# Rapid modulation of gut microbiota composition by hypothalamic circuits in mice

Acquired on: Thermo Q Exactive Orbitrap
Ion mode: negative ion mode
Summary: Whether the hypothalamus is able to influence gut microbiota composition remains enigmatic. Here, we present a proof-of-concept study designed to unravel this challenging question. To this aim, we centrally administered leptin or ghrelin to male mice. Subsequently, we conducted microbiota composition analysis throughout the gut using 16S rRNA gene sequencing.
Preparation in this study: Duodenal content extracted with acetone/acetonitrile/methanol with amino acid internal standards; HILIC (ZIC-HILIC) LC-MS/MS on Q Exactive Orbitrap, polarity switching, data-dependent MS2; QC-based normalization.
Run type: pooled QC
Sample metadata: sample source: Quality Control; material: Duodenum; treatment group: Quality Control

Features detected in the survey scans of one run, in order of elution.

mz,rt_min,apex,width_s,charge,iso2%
378.1630,10.15,3.7e5,13,-,-
199.8056,10.15,1.1e5,19,-,-
400.2204,10.15,1.1e5,19,-,-
408.8807,10.15,8.3e4,41,-,-
300.1566,10.15,7.7e4,16,-,-
431.2146,10.15,7.4e4,32,-,-
155.8753,10.15,5.8e4,16,-,-
106.0239,10.15,4.8e4,35,-,-
230.9408,10.15,4.7e4,35,-,-
174.9559,10.15,4.4e4,38,-,-
154.0587,10.20,6.2e5,45,-,-
116.0730,10.20,5.8e5,19,-,-
195.0517,10.20,5.4e5,45,-,-
487.2513,10.20,4.2e5,10,-,-
71.0139,10.20,3.9e5,16,-,-
137.1057,10.20,3.4e5,19,-,-
164.9872,10.20,3.3e5,13,-,-
114.0573,10.20,3.3e5,32,-,-
122.0868,10.20,1.9e5,19,-,-
142.9996,10.20,1.7e5,22,-,-
345.1782,10.20,1.7e5,26,-,-
151.0623,10.20,1.5e5,26,-,-
174.0998,10.20,1.5e5,54,-,-
273.0199,10.20,1.4e5,54,-,-
403.2198,10.20,1.3e5,13,-,-
197.0674,10.20,1.2e5,48,-,-
352.1512,10.20,1.1e5,29,-,-
118.0240,10.20,8.9e4,119,-,-
422.1895,10.20,8.4e4,22,-,-
141.9868,10.20,8.2e4,58,-,-
178.0519,10.20,8.2e4,77,-,-
472.2409,10.20,7.9e4,19,-,-
122.9769,10.20,7.0e4,86,-,-
435.1894,10.20,6.2e4,38,-,-
150.0407,10.20,5.9e4,32,-,-
176.0937,10.20,5.8e4,32,-,-
362.8751,10.20,5.8e4,38,-,-
310.9316,10.20,5.1e4,38,-,-
180.0166,10.20,5.0e4,54,-,-
268.9525,10.20,4.2e4,41,-,-
165.0203,10.20,4.2e4,29,-,-
200.9538,10.20,2.9e4,32,-,-
221.9032,10.25,3.8e5,26,-,-
244.1302,10.25,3.6e5,13,-,-
188.9427,10.25,1.7e5,57,-,-
120.0711,10.25,1.6e5,22,-,-
157.9323,10.25,1.5e5,48,-,-
415.2199,10.25,1.1e5,16,-,-
214.8803,10.25,9.1e4,16,-,-
142.9450,10.25,8.0e4,67,-,-
63.9925,10.25,7.9e4,99,-,-
320.1285,10.25,7.9e4,29,-,-
111.0101,10.25,5.1e4,29,-,-
84.9436,10.25,4.9e4,29,-,-
161.8768,10.25,4.4e4,16,-,-
165.0316,10.25,4.1e4,16,-,-
205.0359,10.25,4.1e4,38,-,-
204.9373,10.25,3.9e4,29,-,-
442.2300,10.25,3.9e4,16,-,-
553.2976,10.25,3.3e4,25,-,-
248.9218,10.31,6.6e5,35,-,-
256.0284,10.31,5.1e5,13,-,-
68.9958,10.31,4.3e5,22,-,-
233.9302,10.31,4.0e5,54,-,-
296.6170,10.31,3.1e5,13,-,-
186.9346,10.31,2.4e5,54,1,-
332.1252,10.31,2.3e5,16,-,-
302.0726,10.31,2.0e5,26,-,-
129.9376,10.31,1.1e5,44,-,-
163.0411,10.31,1.1e5,67,-,-
371.1938,10.31,7.8e4,35,-,-
249.9221,10.31,7.5e4,19,-,-
187.0984,10.31,7.0e4,29,-,-
172.0989,10.31,6.9e4,51,-,-
189.9411,10.31,5.7e4,26,-,-
299.9189,10.31,4.9e4,32,-,-
250.9424,10.31,4.4e4,41,-,-
255.0190,10.31,4.3e4,32,-,-
210.9322,10.36,5.1e5,19,-,-
249.9423,10.36,3.9e5,61,-,-
98.9498,10.36,3.4e5,26,-,-
267.9525,10.36,3.4e5,48,-,-
375.1888,10.36,2.8e5,13,-,-
203.9372,10.36,2.5e5,48,-,-
99.0095,10.36,1.6e5,26,-,-
236.0052,10.36,1.5e5,32,-,-
389.2043,10.36,1.5e5,35,-,-
125.0005,10.36,1.3e5,45,-,-
96.9611,10.36,1.1e5,22,-,-
245.9472,10.36,1.0e5,35,-,-
175.9427,10.36,9.9e4,48,-,-
425.1808,10.36,9.3e4,26,-,-
100.9470,10.36,9.3e4,22,-,-
223.0464,10.36,7.8e4,57,-,-
190.0552,10.36,7.6e4,26,-,-
94.0121,10.36,6.0e4,80,-,-
156.0062,10.36,5.7e4,70,-,-
273.9417,10.36,4.9e4,29,-,-
162.0499,10.36,4.6e4,77,-,-
278.9297,10.36,4.4e4,22,-,-
174.0133,10.36,4.3e4,32,-,-
69.0094,10.36,4.2e4,26,-,-
143.9531,10.36,4.0e4,35,-,-
115.0161,10.36,3.7e4,32,-,-
209.0672,10.41,5.3e5,45,1,-
135.0323,10.41,5.2e5,35,-,-
444.2099,10.41,3.8e5,13,-,-
318.1671,10.41,3.7e5,22,-,-
236.9713,10.41,2.3e5,16,-,-
116.9299,10.41,2.2e5,26,-,-
239.0774,10.41,1.9e5,45,-,-
144.9245,10.41,1.5e5,26,-,-
286.9118,10.41,1.5e5,16,-,-
354.1439,10.41,1.4e5,16,-,-
113.0006,10.41,1.2e5,80,-,-
222.0269,10.41,1.1e5,41,-,-
180.9739,10.41,9.0e4,29,-,-
88.0045,10.41,8.8e4,93,-,-
124.9562,10.41,8.5e4,22,-,-
237.9504,10.41,8.4e4,26,-,-
185.9482,10.41,7.5e4,70,-,-
208.0548,10.41,5.7e4,48,-,-
126.9062,10.41,5.6e4,61,-,-
310.9019,10.41,4.3e4,25,-,-
120.0137,10.47,6.2e5,16,-,-
100.9344,10.47,1.2e5,26,-,-
124.0207,10.47,1.2e5,22,-,-
614.3170,10.47,8.8e4,19,-,-
346.1623,10.47,7.7e4,35,-,-
114.0208,10.47,6.1e4,48,-,-
202.9296,10.47,6.1e4,29,-,-
61.9899,10.47,5.5e4,48,-,-
417.1990,10.47,5.1e4,25,-,-
147.0133,10.47,3.3e4,32,-,-
135.0464,10.47,3.1e4,41,-,-
71.0139,10.52,2.7e5,25,-,-
80.9655,10.52,2.0e5,19,-,-
207.9946,10.52,1.4e5,13,-,-
177.0413,10.52,1.1e5,73,-,-
351.1526,10.52,1.1e5,25,-,-
190.0189,10.52,9.6e4,25,-,-
310.1172,10.52,8.9e4,16,-,-
373.1731,10.52,7.4e4,22,-,-
217.0655,10.52,6.9e4,13,-,-
102.0205,10.52,5.4e4,25,-,-
125.0368,10.52,5.1e4,54,-,-
153.0316,10.52,5.0e4,57,-,-
204.9325,10.52,4.9e4,29,-,-
274.1405,10.57,3.8e5,19,-,-
146.0834,10.57,3.0e5,16,-,-
315.1676,10.57,1.4e5,13,-,-
337.1369,10.57,1.1e5,16,-,-
274.0907,10.57,9.0e4,13,-,-
82.9546,10.57,7.9e4,35,-,-
158.9921,10.57,5.2e4,26,-,-
187.0730,10.57,4.5e4,35,-,-
301.1516,10.63,6.8e5,13,-,-
258.1455,10.63,3.9e5,9,-,-
277.0861,10.63,2.9e5,9,-,-
337.1279,10.63,1.8e5,9,-,-
364.1474,10.63,1.8e5,9,-,-
280.1148,10.63,1.7e5,16,-,-
147.0308,10.63,1.6e5,13,-,-
182.9973,10.63,1.3e5,64,-,-
157.0377,10.63,9.1e4,103,-,-
112.0417,10.63,7.8e4,19,-,-
237.0619,10.63,6.7e4,29,-,-
460.2413,10.63,6.7e4,16,-,-
266.0892,10.63,5.9e4,25,-,-
236.0777,10.63,5.9e4,29,-,-
188.0571,10.63,5.6e4,54,-,-
223.0942,10.63,4.5e4,13,-,-
140.0365,10.63,4.4e4,61,-,-
289.0675,10.63,4.3e4,42,-,-
151.0272,10.68,5.4e5,93,-,-
174.9084,10.68,5.0e5,10,-,-
219.0149,10.68,3.4e5,93,-,-
91.0114,10.68,1.8e5,83,-,-
321.0826,10.68,1.7e5,9,-,-
129.9770,10.68,1.5e5,26,-,-
211.0018,10.68,1.3e5,13,-,-
218.1038,10.68,8.8e4,48,-,-
159.0311,10.68,5.7e4,67,-,-
192.0676,10.68,5.4e4,41,-,-
144.0313,10.68,5.1e4,35,-,-
200.0936,10.68,3.5e4,35,-,-
189.0414,10.68,3.5e4,44,-,-
91.0278,10.73,3.9e5,38,-,-
203.1042,10.73,3.0e5,10,-,-
185.0938,10.73,1.3e5,13,-,-
124.0416,10.73,7.5e4,35,-,-
172.0262,10.73,7.1e4,54,-,-
179.0358,10.73,6.3e4,38,-,-
208.0829,10.73,4.2e4,32,-,-
210.0777,10.73,3.8e4,32,-,-
131.0475,10.73,3.6e4,38,-,-
145.9509,10.78,1.5e5,16,-,-
118.9320,10.84,3.4e5,13,-,-
280.9082,10.84,1.2e5,16,-,-
91.0173,10.84,9.6e4,125,-,-
91.9909,10.84,6.1e4,25,-,-
84.9696,10.84,4.6e4,13,-,-
214.9196,10.89,6.7e5,10,-,-
128.9997,10.89,1.3e5,13,-,-
172.9865,10.89,9.5e4,13,-,-
196.9475,10.89,8.4e4,32,-,-
452.3017,10.89,5.4e4,131,-,-
248.0777,10.89,5.1e4,67,-,-
125.0056,10.94,5.8e5,10,-,-
90.9822,10.94,2.6e5,19,-,-
243.0622,10.94,3.7e4,29,-,-
191.9955,11.00,3.7e5,13,-,-
91.0281,11.00,2.8e5,16,-,-
124.0160,11.00,1.8e5,16,-,-
243.1713,11.00,4.0e4,48,-,-
230.0671,11.00,3.7e4,51,-,-
325.2385,11.00,2.9e4,29,-,-
130.0521,11.05,5.9e5,19,-,-
401.1297,11.05,8.1e4,13,-,-
375.2755,11.05,4.3e4,54,-,-
341.1092,11.11,6.3e5,13,1,-
172.9587,11.11,5.6e5,13,-,-
160.0626,11.11,4.9e5,13,-,-
163.0259,11.11,4.0e5,190,-,-
235.9538,11.11,3.0e5,10,-,-
345.1781,11.11,2.9e5,13,-,-
83.0256,11.11,1.6e5,45,-,-
120.0138,11.11,1.5e5,23,-,-
430.2309,11.11,1.0e5,13,-,-
224.0782,11.11,8.8e4,13,-,-
208.0832,11.11,8.4e4,26,-,-
168.9820,11.11,8.0e4,16,-,-
191.0204,11.11,7.6e4,16,-,-
155.0474,11.11,4.2e4,22,-,-
304.1512,11.16,6.4e5,10,-,-
191.0501,11.16,6.1e5,13,-,-
122.0594,11.16,4.8e5,10,-,-
173.0100,11.16,4.5e5,13,-,-
72.0091,11.16,4.1e5,13,-,-
154.9997,11.16,3.6e5,13,-,-
187.9425,11.16,3.3e5,13,-,-
274.1405,11.16,3.1e5,13,-,-
232.9320,11.16,2.6e5,13,-,-
133.0206,11.16,2.4e5,29,-,-
133.0102,11.16,2.4e5,22,-,-
196.0293,11.16,2.3e5,10,-,-
77.0287,11.16,2.2e5,10,-,-
149.0464,11.16,2.1e5,19,-,-
203.9372,11.16,2.1e5,16,-,-
229.9375,11.16,2.1e5,13,-,-
375.1885,11.16,1.9e5,10,-,-
119.0492,11.16,1.6e5,10,-,-
302.0468,11.16,1.6e5,13,-,-
147.0310,11.16,1.3e5,35,-,-
144.9929,11.16,1.3e5,19,-,-
130.9312,11.16,1.2e5,16,-,-
229.0039,11.16,1.2e5,32,-,-
208.9350,11.16,1.2e5,19,-,-
145.0518,11.16,1.1e5,29,-,-
514.2839,11.16,1.1e5,13,-,-
158.0833,11.16,1.1e5,61,-,-
84.0096,11.16,8.5e4,22,-,-
92.0106,11.16,8.4e4,42,-,-
125.0669,11.16,8.1e4,16,-,-
159.0673,11.16,8.1e4,29,-,-
164.0575,11.16,8.0e4,19,-,-
190.0188,11.16,8.0e4,16,-,-
372.1891,11.16,8.0e4,29,-,-
162.9834,11.16,7.0e4,32,-,-
301.1518,11.16,6.4e4,16,-,-
187.0983,11.16,6.1e4,26,-,-
140.0365,11.16,5.9e4,26,-,-
210.0706,11.16,5.8e4,26,-,-
213.1249,11.16,4.9e4,42,-,-
153.0316,11.16,4.4e4,19,-,-
138.0320,11.16,4.2e4,19,-,-
82.9465,11.16,4.2e4,22,-,-
69.0094,11.16,4.0e4,26,-,-
165.0314,11.16,3.4e4,26,-,-
174.9562,11.16,2.9e4,19,-,-
91.0274,11.22,4.3e5,32,-,-
256.0496,11.22,2.3e5,9,-,-
302.1357,11.22,1.8e5,13,-,-
144.0677,11.22,8.6e4,48,-,-
215.1404,11.22,6.8e4,22,-,-
144.0465,11.22,4.1e4,77,-,-
453.2855,11.22,3.7e4,32,-,-
89.0444,11.27,3.3e5,13,-,-
201.1251,11.27,2.1e5,70,-,-
273.0199,11.27,1.8e5,39,-,-
116.0366,11.27,1.3e5,32,-,-
229.1559,11.27,9.7e4,61,-,-
221.0668,11.27,5.2e4,16,-,-
223.0465,11.27,3.6e4,19,-,-
98.0256,11.27,3.5e4,29,-,-
173.0940,11.32,2.5e5,16,-,-
242.0549,11.32,2.5e5,13,-,-
73.0296,11.32,6.4e4,26,-,-
91.0232,11.32,4.3e4,32,-,-
78.9594,11.37,5.9e5,10,-,-
68.9958,11.37,4.3e5,54,-,-
187.1096,11.37,4.2e5,19,-,-
156.9918,11.37,3.5e5,10,-,-
201.0080,11.37,2.8e5,19,-,-
361.1729,11.37,1.4e5,19,-,-
135.9721,11.37,8.2e4,32,-,-
183.0053,11.37,5.6e4,29,-,-
235.9264,11.37,5.4e4,19,-,-
208.0547,11.37,5.2e4,26,-,-
203.1042,11.42,6.0e5,10,-,-
221.0606,11.42,3.6e5,10,-,-
86.0000,11.42,3.4e5,42,-,-
178.9736,11.42,3.3e5,13,-,-
172.9587,11.42,2.8e5,13,-,-
190.9293,11.42,2.4e5,38,-,-
134.8664,11.42,2.1e5,13,-,-
254.9816,11.42,2.1e5,22,-,-
288.1199,11.42,1.8e5,13,-,-
399.2752,11.42,1.7e5,190,1,-
182.9978,11.42,1.3e5,67,-,-
388.1839,11.42,9.8e4,16,-,-
96.0099,11.42,8.8e4,35,-,-
142.0520,11.42,7.6e4,51,-,-
64.9702,11.42,5.1e4,16,-,-
132.8691,11.48,4.8e5,13,-,-
90.9808,11.48,4.3e5,16,-,-
296.9815,11.48,1.3e5,16,-,-
233.9302,11.48,9.2e4,29,-,-
72.9932,11.48,8.8e4,29,-,-
171.0785,11.48,8.0e4,38,-,-
233.9360,11.48,7.4e4,29,-,-
267.9526,11.48,7.1e4,29,-,-
109.0420,11.48,5.7e4,32,-,-
227.1407,11.48,4.3e4,42,-,-
131.0473,11.48,4.0e4,25,-,-
231.1355,11.48,2.9e4,29,-,-
135.0197,11.53,4.1e5,32,-,-
193.0360,11.53,3.4e5,19,-,-
317.0103,11.53,1.8e5,13,-,-
346.0558,11.64,6.1e5,19,1,-
236.0155,11.64,4.5e5,16,-,-
304.0028,11.64,2.3e5,16,-,-
112.9922,11.69,5.5e5,13,-,-
690.8808,11.69,4.7e5,10,-,-
455.1016,11.69,3.8e5,10,-,-
622.8929,11.69,3.4e5,10,-,-
860.8500,11.69,3.0e5,10,-,-
113.0186,11.69,2.4e5,10,-,-
414.0432,11.69,2.2e5,19,-,-
330.9634,11.69,1.9e5,10,-,-
482.0299,11.69,1.5e5,10,-,-
466.9382,11.69,1.4e5,13,-,-
186.0390,11.69,1.3e5,10,-,-
341.1091,11.69,1.3e5,13,-,-
602.9126,11.69,1.2e5,10,-,-
238.9318,11.69,1.1e5,13,-,-
104.9550,11.69,9.9e4,16,-,-
250.9761,11.69,8.8e4,23,-,-
194.9892,11.69,6.5e4,19,-,-
201.0024,11.69,5.4e4,19,-,-
792.8613,11.75,5.2e5,13,-,-
127.0026,11.75,2.9e5,23,-,-
262.9756,11.75,1.5e5,13,-,-
62.2413,11.75,1.3e5,13,-,-
84.9912,11.75,1.0e5,29,-,-
306.9189,11.75,9.0e4,19,-,-
170.9454,11.75,8.7e4,16,-,-
333.9379,11.75,6.2e4,19,-,-
374.9066,11.75,4.3e4,19,-,-
157.0129,11.80,1.9e5,26,-,-
90.9914,11.80,1.2e5,29,-,-
349.0240,11.86,5.8e5,13,-,-
323.0285,11.86,4.8e5,19,1,-
417.0114,11.86,2.9e5,13,-,-
158.0581,11.86,2.3e5,184,-,-
127.0526,11.86,1.6e5,10,-,-
391.0163,11.86,1.5e5,13,-,-
222.9840,11.86,6.2e4,16,-,-
199.9700,11.91,2.7e5,10,-,-
91.0144,11.91,1.3e5,35,-,-
228.9990,11.96,1.7e5,35,-,-
266.0877,11.96,7.6e4,16,-,-
207.0515,12.02,6.1e5,161,1,-
189.0888,12.02,4.8e5,13,-,-
113.0369,12.02,4.2e5,10,-,-
216.0241,12.02,3.7e5,10,-,-
91.0273,12.02,3.5e5,32,-,-
74.0249,12.02,3.3e5,22,-,-
193.0360,12.02,3.1e5,32,-,-
240.0105,12.02,2.7e5,10,-,-
114.0207,12.02,1.6e5,13,-,-
164.0398,12.02,1.5e5,13,-,-
303.2328,12.02,8.1e4,26,-,-
229.0052,12.02,7.9e4,74,-,-
77.0287,12.02,5.4e4,26,-,-
118.0061,12.02,5.1e4,90,-,-
233.0141,12.07,2.2e5,10,-,-
283.0781,12.07,1.2e5,13,-,-
66.0097,12.07,1.2e5,94,-,-
82.9466,12.07,4.8e4,84,-,-
